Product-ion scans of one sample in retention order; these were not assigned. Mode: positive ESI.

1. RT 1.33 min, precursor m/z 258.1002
[258.0968,100%]
[190.0726,2%]
[171.9675,2%]

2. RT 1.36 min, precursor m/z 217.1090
[173.0624,100%]
[155.0581,81%]
[199.0773,44%]
[175.0628,11%]
[147.0475,6%]
[130.0406,4%]
[161.0869,4%]
[158.0994,3%]

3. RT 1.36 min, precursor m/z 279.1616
[220.9730,100%]
[240.9902,83%]
[176.0749,60%]
[256.9511,54%]
[211.0532,54%]
[209.8438,50%]
[175.9080,49%]

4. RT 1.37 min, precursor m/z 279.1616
[205.0497,100%]
[149.0794,55%]
[220.9171,54%]
[262.2404,23%]
[109.1449,13%]
[130.9825,12%]
[123.1634,10%]
[196.9742,9%]
[161.2119,8%]
[129.1621,8%]

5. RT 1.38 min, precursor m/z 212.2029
[86.0439,100%]
[195.1566,80%]
[134.1416,58%]
[105.9798,34%]
[136.0745,33%]
[153.1770,32%]
[141.1099,16%]
[126.1164,13%]
[155.1503,10%]
[180.1262,9%]

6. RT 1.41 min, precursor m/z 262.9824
[245.2614,100%]
[105.0902,51%]
[204.9879,38%]
[207.0607,35%]
[132.9069,20%]
[123.0062,17%]
[180.2132,16%]
[200.0562,14%]
[244.2401,9%]
[111.1488,4%]

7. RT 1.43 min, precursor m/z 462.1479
[445.1009,100%]
[380.9111,16%]
[444.1053,14%]
[380.1453,11%]
[453.2885,6%]
[423.4035,5%]
[429.0644,4%]
[420.0047,4%]
[109.1430,4%]
[304.1796,2%]

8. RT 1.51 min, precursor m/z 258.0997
[258.0967,100%]
[196.2181,2%]
[93.0036,1%]

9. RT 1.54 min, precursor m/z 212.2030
[153.0676,100%]
[194.9773,78%]
[136.1139,55%]
[194.2357,22%]
[128.0935,20%]
[127.1258,13%]
[169.1414,9%]

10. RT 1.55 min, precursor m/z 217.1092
[173.0140,100%]
[155.1509,88%]
[111.1485,34%]
[157.0865,32%]
[130.0073,10%]
[100.8973,10%]
[198.2068,9%]
[112.0271,6%]
[176.0775,6%]
[157.8475,5%]

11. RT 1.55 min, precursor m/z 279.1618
[220.9716,100%]
[279.1593,38%]
[164.1010,35%]
[109.9917,34%]
[152.9663,33%]
[103.0123,32%]

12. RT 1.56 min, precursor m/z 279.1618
[205.1158,100%]
[149.0605,32%]
[261.2388,14%]
[251.2578,11%]
[220.1901,10%]
[163.0479,8%]
[221.0392,7%]
[191.1838,7%]
[165.1454,6%]
[201.1158,5%]

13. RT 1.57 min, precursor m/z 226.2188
[208.2434,100%]
[209.1512,68%]
[166.2164,61%]
[150.0284,58%]
[167.1151,33%]
[127.0633,25%]
[180.2074,24%]
[156.0448,20%]
[137.1023,19%]
[122.1121,11%]

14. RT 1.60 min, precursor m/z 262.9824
[245.2310,100%]
[105.0467,54%]
[207.1828,50%]
[180.9544,21%]
[123.0980,18%]
[147.1789,12%]
[153.1992,10%]
[190.9618,8%]
[177.2145,8%]
[222.0015,7%]

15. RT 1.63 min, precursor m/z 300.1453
[283.2225,100%]
[282.3064,38%]
[268.3260,20%]
[273.2754,11%]
[193.1832,10%]
[257.9786,10%]
[281.1762,9%]
[81.0869,7%]
[183.2377,7%]
[199.8413,7%]

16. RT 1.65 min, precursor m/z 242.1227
[225.1911,100%]
[176.9962,47%]
[224.2302,47%]
[159.1811,35%]
[206.0865,34%]
[205.1832,19%]
[110.1418,15%]
[182.1199,15%]
[137.1707,15%]
[123.0897,13%]

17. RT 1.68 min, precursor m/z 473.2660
[455.4491,100%]
[357.3551,82%]
[415.1207,74%]
[456.3137,68%]
[397.4187,56%]
[391.0732,51%]
[285.2047,49%]
[427.2304,43%]
[358.9909,39%]
[402.3123,38%]

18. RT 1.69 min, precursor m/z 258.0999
[258.0967,100%]
[239.7307,2%]
[105.0328,2%]
[106.9111,1%]
[182.9370,1%]
[112.8810,1%]

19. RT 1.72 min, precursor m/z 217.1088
[199.1144,100%]
[173.0105,56%]
[154.9829,49%]
[111.0745,11%]
[158.0587,9%]
[127.1623,7%]
[142.9457,7%]
[157.0309,6%]
[147.0133,4%]
[133.0832,2%]

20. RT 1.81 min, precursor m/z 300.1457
[283.3047,100%]
[282.2897,28%]
[268.2168,18%]
[240.1867,12%]
[272.2125,8%]
[244.1046,5%]
[158.1721,5%]
[182.0286,2%]
[169.0090,2%]
[242.9903,2%]

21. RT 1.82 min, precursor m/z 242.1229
[224.1427,100%]
[210.2229,22%]
[142.1069,20%]
[161.1837,9%]
[206.2179,7%]
[207.1621,7%]
[167.1933,4%]
[80.9508,3%]
[201.1777,2%]

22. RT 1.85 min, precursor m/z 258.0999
[258.0966,100%]
[105.9110,2%]
[128.1376,2%]

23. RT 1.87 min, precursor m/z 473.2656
[415.2994,100%]
[389.1301,86%]
[412.8581,76%]
[321.1111,59%]
[293.0959,34%]
[137.0764,29%]
[350.4238,29%]
[403.4377,28%]
[429.0519,27%]
[278.6900,25%]

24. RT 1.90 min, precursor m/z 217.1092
[173.1254,100%]
[199.1784,36%]
[154.9695,22%]
[175.1234,19%]
[146.9342,10%]
[158.0494,9%]
[143.0235,5%]
[157.0051,4%]
[198.2154,4%]
[176.1761,2%]

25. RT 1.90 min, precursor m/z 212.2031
[195.1843,100%]
[142.0958,61%]
[152.1500,37%]
[84.1057,18%]
[141.1496,18%]
[184.1931,18%]
[138.1214,14%]
[108.1484,7%]
[149.1725,7%]
[97.0889,5%]

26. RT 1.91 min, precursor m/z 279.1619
[220.9729,100%]
[213.2122,40%]
[149.0245,39%]
[166.9767,39%]
[153.0632,37%]
[163.8498,37%]
[146.0986,34%]

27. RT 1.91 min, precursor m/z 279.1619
[205.1180,100%]
[261.2819,75%]
[149.1033,26%]
[221.0507,22%]
[223.1072,19%]
[203.8976,13%]
[243.2052,11%]
[218.9479,10%]
[220.1109,8%]
[177.2099,8%]

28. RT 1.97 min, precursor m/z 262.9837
[105.0843,100%]
[245.2241,88%]
[146.1662,42%]
[244.2285,41%]
[123.0750,38%]
[179.1786,35%]
[246.1671,34%]
[88.0912,25%]
[139.0367,24%]
[109.0254,19%]

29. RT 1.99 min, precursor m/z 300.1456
[283.2521,100%]
[264.2677,33%]
[240.2688,19%]
[226.2621,13%]
[218.0337,11%]
[210.0962,5%]
[265.9956,4%]
[186.1862,4%]
[214.9183,4%]
[122.8946,3%]

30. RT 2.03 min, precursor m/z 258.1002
[258.0968,100%]
[142.1581,2%]
[164.8543,2%]
[96.0679,2%]
[156.9931,1%]
[209.0928,1%]
[100.0080,1%]
[120.8777,1%]
[225.8766,1%]
[161.1242,1%]

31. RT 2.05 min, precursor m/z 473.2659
[457.6963,100%]
[455.1781,85%]
[429.0410,65%]
[233.1835,61%]
[122.9380,59%]
[413.1492,52%]
[388.8980,49%]
[446.8159,36%]
[196.1734,36%]
[429.7741,33%]

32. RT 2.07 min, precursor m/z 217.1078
[173.0856,100%]
[155.1075,51%]
[199.1568,44%]
[129.0985,15%]
[157.9218,12%]
[175.8496,9%]
[111.0871,8%]
[200.1324,3%]

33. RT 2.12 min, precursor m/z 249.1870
[161.1102,100%]
[176.1673,58%]
[118.1270,21%]
[175.1889,13%]
[231.2635,10%]
[160.2015,9%]
[193.1676,5%]
[133.0923,5%]
[207.2510,4%]
[190.9204,3%]

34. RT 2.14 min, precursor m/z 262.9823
[245.1624,100%]
[105.0417,32%]
[95.0031,20%]
[246.2801,16%]
[141.1742,16%]
[177.9710,12%]
[163.1679,10%]
[206.2374,8%]
[174.1648,8%]
[222.0068,6%]

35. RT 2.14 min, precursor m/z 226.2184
[208.2635,100%]
[209.1744,75%]
[167.1396,61%]
[180.1828,52%]
[168.0520,42%]
[185.1147,35%]
[193.0211,33%]
[140.0856,31%]
[155.1339,29%]
[141.0958,25%]

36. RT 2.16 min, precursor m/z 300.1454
[283.2463,100%]
[282.2062,92%]
[268.3003,87%]
[265.1547,18%]
[256.0766,13%]
[269.2592,11%]
[242.2236,7%]
[171.1102,7%]
[93.1039,3%]

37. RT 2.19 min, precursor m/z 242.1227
[225.1790,100%]
[185.1006,34%]
[186.1589,33%]
[170.9983,32%]
[163.0901,30%]
[158.0882,30%]
[200.9753,27%]
[123.1671,26%]
[207.0155,24%]
[213.9477,24%]

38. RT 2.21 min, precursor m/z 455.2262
[437.2531,100%]
[267.1123,99%]
[419.4795,76%]
[210.9977,75%]
[443.2477,68%]
[397.2548,59%]
[415.7622,57%]
[433.6763,54%]
[436.4387,39%]
[396.4808,39%]

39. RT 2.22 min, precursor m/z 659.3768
[641.5649,100%]
[337.0128,85%]
[642.4691,65%]
[601.2388,62%]
[415.9485,62%]
[489.2141,62%]
[640.7244,59%]
[425.1256,53%]
[379.0027,49%]
[602.3660,48%]

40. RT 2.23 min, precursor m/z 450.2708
[433.2874,100%]
[438.3139,73%]
[415.2631,69%]
[432.2419,65%]
[418.2745,46%]
[406.2613,29%]
[439.0648,28%]
[368.2918,24%]
[350.0662,24%]
[359.4432,22%]

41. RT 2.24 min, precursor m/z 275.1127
[275.1107,100%]
[214.1443,16%]
[112.9999,1%]
[133.8825,1%]
[244.8829,1%]
[238.8460,1%]
[118.8606,1%]
[226.9759,1%]
[171.1101,1%]
[240.0709,1%]

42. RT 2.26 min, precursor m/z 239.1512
[133.0750,100%]
[89.0517,38%]
[177.0992,27%]
[151.0865,10%]
[221.1625,10%]
[195.1389,7%]

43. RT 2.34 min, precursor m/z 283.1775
[133.0862,100%]
[177.1125,19%]
[283.1735,15%]
[239.1500,6%]
[195.1239,5%]
[151.0974,4%]
[241.0983,3%]
[157.0587,1%]
[224.1181,1%]
[237.1811,1%]

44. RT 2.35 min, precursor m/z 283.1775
[133.0435,100%]
[177.0998,91%]
[89.0865,67%]
[265.1899,32%]
[195.0948,19%]
[239.1295,17%]
[221.1589,8%]
[247.2587,5%]
[237.1350,3%]
[223.2416,2%]

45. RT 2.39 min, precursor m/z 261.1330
[243.1719,100%]
[200.1617,81%]
[244.2335,19%]
[233.1965,16%]
[242.2683,10%]
[163.1365,9%]
[229.1392,9%]
[149.1227,6%]
[155.1403,6%]
[104.9432,6%]

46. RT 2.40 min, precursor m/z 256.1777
[238.2173,100%]
[143.1433,75%]
[156.1382,73%]
[195.1504,60%]
[238.1813,44%]
[180.1615,41%]
[243.8826,39%]
[102.8559,37%]
[230.2375,35%]
[167.1706,34%]

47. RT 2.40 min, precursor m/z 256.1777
[238.1823,100%]
[239.1928,45%]
[156.0995,20%]
[88.1070,8%]
[228.1100,5%]
[200.1310,5%]
[220.1209,5%]
[122.0429,5%]
[196.2374,4%]
[195.2082,4%]

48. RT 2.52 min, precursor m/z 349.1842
[331.2505,100%]
[340.4078,96%]
[303.2705,14%]
[330.1936,13%]
[288.2553,10%]
[243.1713,8%]
[217.2209,7%]
[233.2551,6%]
[289.2423,6%]
[243.8091,5%]

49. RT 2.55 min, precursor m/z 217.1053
[155.2000,100%]
[173.1150,58%]
[128.0677,54%]
[156.0795,51%]
[158.0082,30%]
[111.1521,21%]
[72.9952,20%]
[129.1294,18%]
[157.0126,15%]
[105.0886,9%]

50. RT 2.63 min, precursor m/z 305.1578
[305.1610,100%]
[287.1280,13%]
[261.1312,1%]
[128.9536,1%]

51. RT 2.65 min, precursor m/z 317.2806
[256.2279,100%]
[317.2805,25%]
[128.9538,5%]
[234.9183,2%]
[238.2173,1%]

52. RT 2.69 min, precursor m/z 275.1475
[257.1998,100%]
[206.1733,62%]
[229.2145,58%]
[160.0851,42%]
[73.9229,33%]
[243.1870,32%]
[100.1008,31%]
[169.0974,30%]
[201.2037,25%]
[247.2794,25%]

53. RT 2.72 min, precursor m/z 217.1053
[199.2035,100%]
[155.1157,73%]
[128.0481,33%]
[186.8355,16%]
[172.2180,15%]
[189.0682,10%]
[174.1276,9%]
[158.0810,9%]
[125.1619,8%]
[163.1708,6%]

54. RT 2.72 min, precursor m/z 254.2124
[254.2120,100%]
[104.9924,10%]
[195.1133,6%]
[178.0557,2%]
[90.9766,2%]
[184.1084,2%]
[172.9810,1%]
[109.1138,1%]
[225.0376,1%]
[237.1353,1%]

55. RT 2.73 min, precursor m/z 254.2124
[186.9828,100%]
[236.2632,84%]
[133.0695,46%]
[173.0064,40%]
[237.2199,40%]
[209.2295,24%]
[148.1693,23%]
[198.1794,18%]
[210.2473,14%]
[172.0713,11%]

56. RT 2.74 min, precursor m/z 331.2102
[270.2211,100%]
[313.2432,97%]
[253.0262,36%]
[269.2332,25%]
[263.0531,20%]
[249.0434,18%]
[217.1755,13%]
[295.3215,12%]
[286.2678,11%]
[177.0262,10%]

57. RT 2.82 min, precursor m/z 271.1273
[253.1081,100%]
[200.1695,58%]
[201.2000,55%]
[254.1589,38%]
[235.1796,31%]
[209.1286,23%]
[226.1150,13%]
[119.1021,12%]
[193.1574,11%]
[197.1363,11%]

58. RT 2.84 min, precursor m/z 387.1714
[369.2204,100%]
[318.9762,45%]
[351.3684,41%]
[326.3351,38%]
[329.2096,36%]
[305.0524,31%]
[341.2946,28%]
[299.3502,25%]
[343.0968,22%]
[287.2069,21%]

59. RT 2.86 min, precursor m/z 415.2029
[333.2611,100%]
[397.2590,100%]
[119.1139,74%]
[370.9163,45%]
[398.4026,39%]
[328.1950,36%]
[357.1674,29%]
[292.9988,28%]
[354.4128,26%]
[379.2442,20%]

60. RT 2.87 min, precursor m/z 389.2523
[372.2766,100%]
[371.3267,73%]
[353.3548,44%]
[361.3702,25%]
[330.0775,22%]
[380.7975,20%]
[321.0651,17%]
[265.0506,15%]
[315.3294,12%]
[243.2387,10%]

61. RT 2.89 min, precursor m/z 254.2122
[236.1828,100%]
[247.7856,85%]
[195.0343,58%]
[158.1584,44%]
[156.1519,34%]
[130.0281,31%]
[123.1359,26%]
[126.0838,11%]
[226.1964,8%]
[120.0236,8%]

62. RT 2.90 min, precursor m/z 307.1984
[117.9641,100%]

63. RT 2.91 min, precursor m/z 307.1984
[289.2306,100%]
[246.7861,22%]
[249.2188,19%]
[275.0807,12%]
[215.1281,11%]
[155.0094,11%]
[227.1187,9%]
[201.2154,9%]
[213.1435,9%]
[261.2657,8%]

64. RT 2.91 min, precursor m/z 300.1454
[282.2399,100%]
[283.1978,68%]
[281.0305,30%]
[255.2009,15%]
[268.2366,13%]
[229.0941,10%]
[214.0415,9%]
[217.9465,8%]
[197.2216,8%]
[269.2629,7%]

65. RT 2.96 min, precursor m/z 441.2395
[423.3467,100%]
[424.3512,66%]
[315.1766,63%]
[413.3020,63%]
[383.3370,52%]
[359.2389,39%]
[365.3076,22%]
[422.2902,21%]
[199.1165,17%]
[357.0958,17%]

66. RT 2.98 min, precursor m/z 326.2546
[244.0643,100%]
[112.9803,71%]
[167.0646,62%]
[298.3071,61%]
[219.1407,60%]
[193.9803,59%]
[282.8615,59%]
[267.3255,59%]
[92.9133,52%]

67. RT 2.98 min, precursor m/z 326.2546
[308.2992,100%]
[309.2827,27%]
[89.0866,14%]
[135.1800,13%]
[269.1829,12%]
[295.1938,12%]
[212.2579,12%]
[294.1709,11%]
[111.1470,11%]
[251.0963,10%]

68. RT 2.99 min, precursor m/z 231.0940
[173.0295,100%]
[213.1748,65%]
[214.1418,58%]
[171.1328,46%]
[128.0764,43%]
[176.0543,41%]
[142.0752,37%]
[115.0602,27%]
[104.9879,26%]
[190.2407,25%]

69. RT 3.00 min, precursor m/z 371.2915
[129.0545,100%]
[318.0038,59%]
[100.0093,59%]
[215.1398,58%]
[213.1311,54%]
[161.0160,54%]
[302.1412,52%]
[128.9526,50%]
[303.3239,49%]
[101.0764,48%]

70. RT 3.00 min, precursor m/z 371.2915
[129.0818,100%]
[259.2240,98%]
[241.2158,79%]
[353.2235,61%]
[313.3847,52%]
[289.1788,49%]
[147.0824,44%]
[335.4089,36%]
[354.2471,32%]
[310.8073,29%]

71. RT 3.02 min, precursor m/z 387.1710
[329.1861,100%]
[326.3420,41%]
[281.2117,31%]
[327.2380,26%]
[343.3679,25%]
[317.3079,20%]
[351.2784,19%]
[341.3073,16%]
[287.2827,14%]
[359.0280,13%]

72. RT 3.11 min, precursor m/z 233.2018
[107.1232,100%]
[215.1222,89%]
[135.1141,30%]
[69.0560,20%]
[188.9454,17%]
[149.1857,16%]
[171.1435,14%]
[117.0538,14%]
[205.0705,10%]
[191.1676,9%]

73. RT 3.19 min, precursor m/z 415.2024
[397.2805,100%]
[119.0637,76%]
[354.3586,49%]
[357.2532,37%]
[377.3563,17%]
[396.2505,15%]
[398.3829,14%]
[370.2778,12%]
[171.2072,12%]
[295.3129,10%]

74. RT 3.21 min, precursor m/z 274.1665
[172.1333,100%]
[257.1429,72%]
[212.2147,71%]
[213.2362,66%]
[256.3068,66%]
[216.0400,64%]
[238.1619,41%]
[257.8999,25%]
[186.0873,21%]
[239.1219,18%]

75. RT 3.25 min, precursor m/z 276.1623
[217.9903,100%]
[259.2001,18%]
[258.2949,13%]
[201.1103,12%]
[240.0896,10%]
[204.0622,9%]
[247.2929,9%]
[173.2123,8%]
[230.0905,7%]
[234.1887,5%]

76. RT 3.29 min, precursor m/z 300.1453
[300.1449,100%]
[254.2127,6%]
[255.2144,2%]
[133.0650,1%]
[149.0598,1%]
[205.0872,1%]
[95.0351,1%]

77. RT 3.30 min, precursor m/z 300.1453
[254.1744,100%]
[282.2719,63%]
[238.2592,47%]
[163.9712,31%]
[268.2994,28%]
[272.2463,17%]
[145.0885,13%]
[269.2971,9%]
[172.1135,9%]
[271.1699,9%]

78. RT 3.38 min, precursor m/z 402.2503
[384.2999,100%]
[344.3681,100%]
[385.3284,72%]
[366.2606,55%]
[370.4396,38%]
[356.1752,36%]
[87.9810,32%]
[393.3847,27%]
[330.2518,25%]
[241.1392,24%]

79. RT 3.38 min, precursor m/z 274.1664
[274.1663,100%]
[213.2046,17%]
[212.2014,4%]
[172.1162,4%]
[108.0605,1%]
[128.9544,1%]
[270.9887,1%]
[203.2206,1%]

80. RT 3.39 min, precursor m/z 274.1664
[213.1904,100%]
[212.2119,21%]
[257.1675,11%]
[256.2877,8%]
[239.1431,3%]
[203.1896,2%]
[228.2676,2%]
[213.9411,1%]
[185.1629,1%]

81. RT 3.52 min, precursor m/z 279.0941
[195.1808,100%]
[204.9893,55%]
[89.0626,47%]
[133.1172,44%]
[261.2313,40%]
[177.1360,39%]
[173.0686,38%]
[149.1369,20%]
[167.2097,18%]
[251.2798,16%]

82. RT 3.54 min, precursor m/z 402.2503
[384.4212,100%]
[385.2826,68%]
[344.3139,60%]
[341.3890,52%]
[321.0801,40%]
[219.0885,29%]
[315.7209,26%]
[367.1839,24%]
[343.2935,22%]
[370.4575,22%]

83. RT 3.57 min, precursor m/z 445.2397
[429.1206,100%]
[217.0593,70%]
[427.2690,65%]
[255.2439,48%]
[345.2277,33%]
[401.2295,24%]
[155.0052,22%]
[409.1784,16%]
[173.1089,15%]
[363.1196,13%]

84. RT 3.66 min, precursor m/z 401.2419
[343.2318,100%]
[383.1453,67%]
[341.3917,17%]
[384.2215,17%]
[339.2641,16%]
[369.2766,11%]
[255.1999,9%]
[354.3827,9%]
[340.3200,7%]
[251.1971,7%]

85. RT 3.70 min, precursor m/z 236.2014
[104.1385,100%]
[159.1799,22%]
[171.1047,14%]
[164.0367,10%]
[157.0149,9%]
[152.1919,6%]
[134.0037,6%]
[208.2509,5%]
[144.0993,3%]
[195.1331,3%]

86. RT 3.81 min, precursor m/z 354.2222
[319.3598,100%]
[337.3044,39%]
[273.3284,28%]
[309.0915,26%]
[294.2718,23%]
[154.1935,19%]
[316.2570,15%]
[200.1401,14%]
[135.1561,11%]
[323.7485,10%]

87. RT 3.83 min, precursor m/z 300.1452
[282.2989,100%]
[254.2275,63%]
[283.1333,55%]
[238.2843,52%]
[281.3454,51%]
[240.2216,37%]
[255.2911,33%]
[239.1260,29%]
[264.2381,22%]
[226.0707,21%]

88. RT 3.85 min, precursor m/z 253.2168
[235.2544,100%]
[165.1692,18%]
[95.1225,11%]
[195.2069,7%]
[151.1783,7%]
[137.1539,3%]
[84.9436,3%]
[236.1730,2%]
[83.0666,2%]
[99.1281,1%]

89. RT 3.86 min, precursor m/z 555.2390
[537.3065,100%]
[421.1833,54%]
[405.2902,39%]
[473.1588,38%]
[311.2494,32%]
[271.1010,25%]
[365.2434,23%]
[407.1975,23%]
[135.0133,21%]
[546.7419,20%]

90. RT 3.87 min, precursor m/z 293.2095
[275.2809,100%]
[237.0287,68%]
[219.1718,18%]
[257.2057,17%]
[265.1836,16%]
[261.1266,16%]
[247.2525,14%]
[205.2180,12%]
[221.2314,12%]
[123.0932,10%]

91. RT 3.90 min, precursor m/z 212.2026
[178.6614,100%]
[72.2186,66%]
[86.2308,61%]
[136.1596,58%]
[152.2054,36%]
[184.4159,16%]
[153.1851,7%]
[127.3054,5%]
[128.0851,4%]
[138.2609,4%]

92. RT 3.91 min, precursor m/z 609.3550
[133.0858,100%]
[217.2499,62%]
[460.6705,62%]
[293.1945,60%]
[168.0242,59%]
[201.9189,57%]
[502.1549,53%]
[450.1535,52%]
[553.3959,51%]
[502.3166,49%]

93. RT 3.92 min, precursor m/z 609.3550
[591.1967,100%]
[305.8440,36%]
[592.3273,33%]
[448.3015,31%]
[549.2409,30%]
[550.5597,29%]
[291.0938,27%]
[441.8943,25%]
[527.0972,24%]
[347.0674,23%]

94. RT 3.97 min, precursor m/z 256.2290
[256.2278,100%]
[238.2169,14%]
[100.0756,2%]
[214.9538,1%]
[206.9232,1%]
[124.8278,1%]
[204.7966,1%]
[206.0608,1%]
[98.9753,1%]
[164.1987,1%]

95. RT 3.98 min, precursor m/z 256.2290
[238.2896,100%]
[156.1447,36%]
[240.2548,20%]
[221.2573,12%]
[213.2159,11%]
[224.2057,9%]
[170.1017,5%]
[168.1239,4%]
[198.1658,3%]
[228.2199,3%]

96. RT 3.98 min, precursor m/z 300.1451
[300.1452,100%]
[239.2202,6%]
[238.2173,4%]
[222.0325,1%]
[233.0003,1%]
[201.1667,1%]
[282.2441,1%]
[270.7040,1%]

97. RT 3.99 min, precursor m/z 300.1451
[239.2507,100%]
[281.7838,47%]
[283.3044,28%]
[254.0990,22%]
[268.2775,8%]
[217.0872,8%]
[236.0554,6%]
[89.1207,4%]
[237.1958,3%]
[246.1949,3%]

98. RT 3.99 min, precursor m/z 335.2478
[274.1939,100%]
[238.2171,83%]
[335.2495,24%]
[299.2691,5%]
[274.1405,1%]
[230.7525,1%]
[210.9501,1%]
[276.7049,1%]

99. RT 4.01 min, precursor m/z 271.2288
[253.2876,100%]
[235.0933,67%]
[243.0858,61%]
[212.1392,45%]
[240.2539,44%]
[197.1465,41%]
[211.1880,32%]
[198.1308,28%]
[199.1006,23%]
[227.1372,19%]

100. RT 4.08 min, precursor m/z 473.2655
[455.3389,100%]
[415.2546,64%]
[437.0213,45%]
[412.7731,45%]
[391.0444,45%]
[379.1965,26%]
[399.3138,26%]
[456.1691,26%]
[454.5026,25%]
[371.2616,21%]

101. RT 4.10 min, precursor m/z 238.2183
[220.2152,100%]
[221.2144,79%]
[167.1767,53%]
[105.0992,27%]
[195.9345,26%]
[192.9410,7%]
[175.1462,6%]
[104.1376,4%]

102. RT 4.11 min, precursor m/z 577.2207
[577.2227,100%]
[193.0501,3%]
[149.0240,2%]
[291.9233,1%]
[98.0798,1%]
[528.3834,1%]
[266.8766,1%]
[140.0691,1%]
[495.3040,1%]
[494.4657,1%]

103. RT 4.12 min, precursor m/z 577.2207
[519.1672,100%]
[559.2588,66%]
[371.3909,48%]
[560.6211,45%]
[329.1447,44%]
[517.2915,43%]
[503.3060,43%]
[495.1345,42%]
[461.2037,41%]
[435.3513,40%]

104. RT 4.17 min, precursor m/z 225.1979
[100.1215,100%]
[207.2064,33%]
[151.1119,15%]
[97.1216,8%]
[179.1523,8%]
[143.0514,6%]
[125.0642,6%]
[141.0839,5%]
[183.1572,5%]
[137.1500,5%]

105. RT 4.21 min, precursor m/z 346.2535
[285.2495,100%]
[284.2556,89%]
[328.3522,78%]
[200.1211,30%]
[327.3526,30%]
[119.0898,29%]
[264.2483,14%]
[329.2866,12%]
[212.1288,12%]
[213.2028,9%]

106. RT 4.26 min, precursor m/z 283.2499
[265.2298,100%]
[89.0961,25%]
[240.2013,22%]
[247.2556,21%]
[183.1771,17%]
[195.1431,15%]
[113.0756,13%]
[221.1308,13%]
[219.2207,11%]
[266.2189,11%]

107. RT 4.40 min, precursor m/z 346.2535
[264.2833,100%]
[200.1792,86%]
[286.3463,62%]
[285.2300,52%]
[201.1270,45%]
[265.1747,44%]
[328.3896,24%]
[287.1437,21%]
[118.1104,20%]
[315.0839,17%]

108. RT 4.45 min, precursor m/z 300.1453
[300.1453,100%]
[239.2206,15%]
[238.2169,12%]
[239.2499,2%]
[279.7686,1%]
[268.2642,1%]
[126.9907,1%]
[102.0982,1%]
[111.1433,1%]
[232.7672,1%]

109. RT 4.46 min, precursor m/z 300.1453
[238.2734,100%]
[282.2075,13%]
[254.2616,6%]
[283.2664,3%]
[281.2550,2%]
[256.2440,2%]
[212.1345,2%]
[90.1080,2%]
[291.2009,1%]
[193.2074,1%]

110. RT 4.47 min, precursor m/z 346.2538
[264.2296,100%]
[305.2214,80%]
[328.3663,74%]
[329.4059,36%]
[200.2578,28%]
[262.8666,20%]
[119.0392,20%]
[116.9657,14%]
[287.3451,14%]
[146.1534,12%]

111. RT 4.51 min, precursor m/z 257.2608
[257.2595,100%]
[212.2015,65%]
[189.1423,1%]
[189.9762,1%]

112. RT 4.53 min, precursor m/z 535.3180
[517.4160,100%]
[475.4358,70%]
[453.2612,65%]
[516.5143,58%]
[499.1927,51%]
[461.3203,46%]
[307.0812,45%]
[477.1157,42%]
[518.2999,41%]
[446.5080,38%]

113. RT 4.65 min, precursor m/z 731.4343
[671.5285,100%]
[673.2724,78%]
[649.1514,77%]
[604.5731,75%]
[707.5167,75%]
[668.3025,50%]
[608.2280,49%]
[597.2607,49%]
[661.7275,46%]
[461.0693,46%]

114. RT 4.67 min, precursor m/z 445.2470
[429.2342,100%]
[385.2220,63%]
[427.4560,45%]
[426.6640,43%]
[387.3880,29%]
[343.2878,29%]
[404.2540,23%]
[413.3077,21%]
[333.1787,20%]
[388.3506,16%]

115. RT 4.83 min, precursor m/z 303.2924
[242.2393,100%]
[241.2364,27%]
[303.2888,17%]
[240.2313,15%]
[220.9729,4%]
[283.7597,3%]
[141.1324,2%]
[146.0791,2%]

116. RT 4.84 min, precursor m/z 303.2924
[241.2902,100%]
[242.2706,88%]
[240.2806,24%]
[221.0064,1%]

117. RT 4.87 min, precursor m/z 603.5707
[586.2942,100%]
[302.2372,49%]
[465.3667,43%]
[301.3686,39%]
[591.9831,29%]
[521.1990,25%]
[303.3786,23%]
[543.2493,21%]
[545.1440,19%]
[339.6756,17%]

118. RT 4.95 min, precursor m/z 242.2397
[184.1767,100%]
[213.2660,39%]
[137.0584,8%]
[124.1685,7%]
[212.2205,3%]
[123.1424,3%]
[72.0907,3%]
[87.0827,1%]

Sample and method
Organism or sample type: Homo sapiens
MS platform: LTQ Orbitrap Velos
Preparation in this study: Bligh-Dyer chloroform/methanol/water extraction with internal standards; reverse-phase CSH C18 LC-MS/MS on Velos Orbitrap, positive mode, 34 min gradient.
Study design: Lipidomics of human HEK293T cells to see how SARS-CoV-2 changes host lipids. Cells were either infected with SARS-CoV-2 or mock-infected, or transfected with individual viral proteins or an empty vector control.
Strain: HEK293T
Treatment: viral protein NSP5 C145A mutant plasmid
Time: 48 h
Material: cells
Data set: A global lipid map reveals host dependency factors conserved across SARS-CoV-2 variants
